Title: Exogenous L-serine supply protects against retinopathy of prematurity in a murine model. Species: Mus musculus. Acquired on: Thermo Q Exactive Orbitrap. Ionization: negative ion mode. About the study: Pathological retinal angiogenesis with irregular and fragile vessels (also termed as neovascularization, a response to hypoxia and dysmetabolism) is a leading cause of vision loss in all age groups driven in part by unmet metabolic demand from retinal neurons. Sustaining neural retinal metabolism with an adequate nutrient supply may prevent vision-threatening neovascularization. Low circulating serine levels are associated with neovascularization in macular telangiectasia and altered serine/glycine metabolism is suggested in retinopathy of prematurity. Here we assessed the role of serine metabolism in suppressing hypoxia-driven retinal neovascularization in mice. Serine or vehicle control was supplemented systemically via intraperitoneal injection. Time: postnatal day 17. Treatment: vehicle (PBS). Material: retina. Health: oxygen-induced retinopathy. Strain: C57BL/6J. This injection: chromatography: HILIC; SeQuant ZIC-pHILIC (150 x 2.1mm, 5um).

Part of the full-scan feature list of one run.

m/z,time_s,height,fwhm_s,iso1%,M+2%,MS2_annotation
125.0053,683,8.7e5,20,-,-,
624.0646,683,8.1e5,17,16,23,
106.9795,683,3.2e5,20,-,-,
229.0106,683,2.8e5,16,-,-,
271.0029,683,2.6e5,22,-,-,
296.0198,683,2.2e5,15,-,-,
152.0582,683,2.1e5,15,-,-,
80.9639,683,1.6e5,18,-,-,
613.1387,683,1.2e5,8,-,-,
124.0057,684,1.5e8,22,0,5,
249.0208,684,9.0e6,19,4,8,
79.9560,684,6.9e6,22,-,-,
499.0502,684,2.9e6,17,10,18,
171.0049,684,8.7e5,14,-,-,
749.0795,684,5.9e5,17,-,-,
374.0354,684,2.7e5,15,-,-,
874.0943,684,2.5e5,17,34,34,
93.9717,684,2.0e5,19,-,-,
137.0392,684,2.0e5,15,-,-,
751.0747,684,1.8e5,14,-,-,
354.0253,684,1.3e5,13,-,-,
125.0092,685,3.1e6,22,-,-,
149.9851,685,3.9e5,20,-,-,
146.0770,685,1.3e5,14,-,-,
123.9813,687,1.2e6,6,3,-,
106.0397,689,1.5e6,5,4,-,
107.0349,689,5.4e5,5,-,-,
145.0504,689,1.7e5,5,-,-,
83.0238,689,1.7e5,6,-,-,
109.0394,689,1.3e5,18,-,-,
131.0348,689,1.3e5,23,-,-,
132.0552,689,1.2e5,43,-,-,
132.0287,692,4.9e6,15,3,-,
88.0391,692,4.7e5,17,-,-,
565.0465,694,1.0e6,10,17,5,Uridine diphosphate glucose; C15H24N2O17P2 [M-H]-
78.9578,694,3.3e5,10,-,-,
118.0496,694,3.0e5,12,-,-,
210.0272,694,2.6e5,10,-,-,
273.0371,696,1.7e5,14,-,-,
282.0191,696,1.3e5,10,29,-,
239.0330,700,2.5e5,13,6,-,
253.0487,700,1.7e5,13,-,-,
71.0126,700,1.2e5,18,-,-,
236.9866,701,1.8e5,19,-,-,
133.0126,702,1.1e7,41,4,1,
130.0495,703,3.7e5,10,6,-,
115.0023,705,1.2e6,25,3,1,
296.0368,705,1.2e5,12,8,8,
160.0600,706,4.0e5,11,5,-,
89.0231,706,3.0e5,58,3,-,
285.1114,707,1.3e5,11,9,5,
410.1259,707,1.2e5,12,12,10,
101.0230,709,4.5e5,12,3,-,
222.0969,709,4.1e5,11,8,1,
73.0282,709,1.1e5,10,-,-,
399.1178,715,4.7e5,8,13,4,
185.0553,717,3.1e5,11,8,-,
274.1032,718,2.4e6,11,9,1,
203.0659,718,4.9e5,11,6,-,
114.9349,718,2.8e5,62,-,-,
229.0105,718,1.6e5,13,6,-,
88.0390,725,1.3e7,12,0,-,
130.0607,725,4.5e6,10,3,-,
89.0424,725,3.6e5,10,10,-,
112.0502,725,2.7e5,12,5,-,
145.0915,725,1.5e5,14,-,-,
145.0283,726,1.9e5,9,5,-,
259.0212,727,5.0e5,13,6,2,
145.0603,729,2.2e7,11,5,-,
127.0498,729,2.0e6,10,3,-,
128.0338,729,1.1e6,11,3,4,
131.0447,729,9.5e5,10,3,-,
146.0574,729,1.2e5,10,-,-,
229.0816,730,3.5e5,8,8,-,
194.8672,730,1.4e5,74,-,-,
233.0765,730,1.3e5,11,-,-,
113.0342,730,1.2e5,10,-,-,
114.9349,731,2.7e5,73,3,-,
147.0283,734,1.4e5,48,-,-,
135.0284,735,3.5e5,8,3,-,
243.0375,735,1.1e5,6,-,-,
333.0581,736,2.9e5,8,9,-,
560.1392,736,2.0e5,8,18,3,
402.9937,736,1.4e5,8,11,-,
166.0277,737,3.5e5,10,3,4,
108.0110,739,3.7e5,10,2,4,
289.0319,739,2.0e5,12,7,-,
138.9692,739,1.4e5,12,-,-,
96.9681,743,1.1e7,19,-,-,
78.9577,743,7.1e6,20,-,-,
194.9451,743,2.2e6,13,0,1,
176.9345,743,1.8e6,13,-,-,
292.9223,743,2.7e5,12,-,-,
334.8785,743,2.0e5,18,-,-,
158.9239,743,1.5e5,12,-,-,
414.8447,743,1.2e5,12,-,-,
487.0989,744,2.0e5,9,14,3,
428.0252,744,1.1e5,9,12,-,
154.0607,746,5.1e5,31,5,-,
163.0720,748,1.6e5,30,-,-,
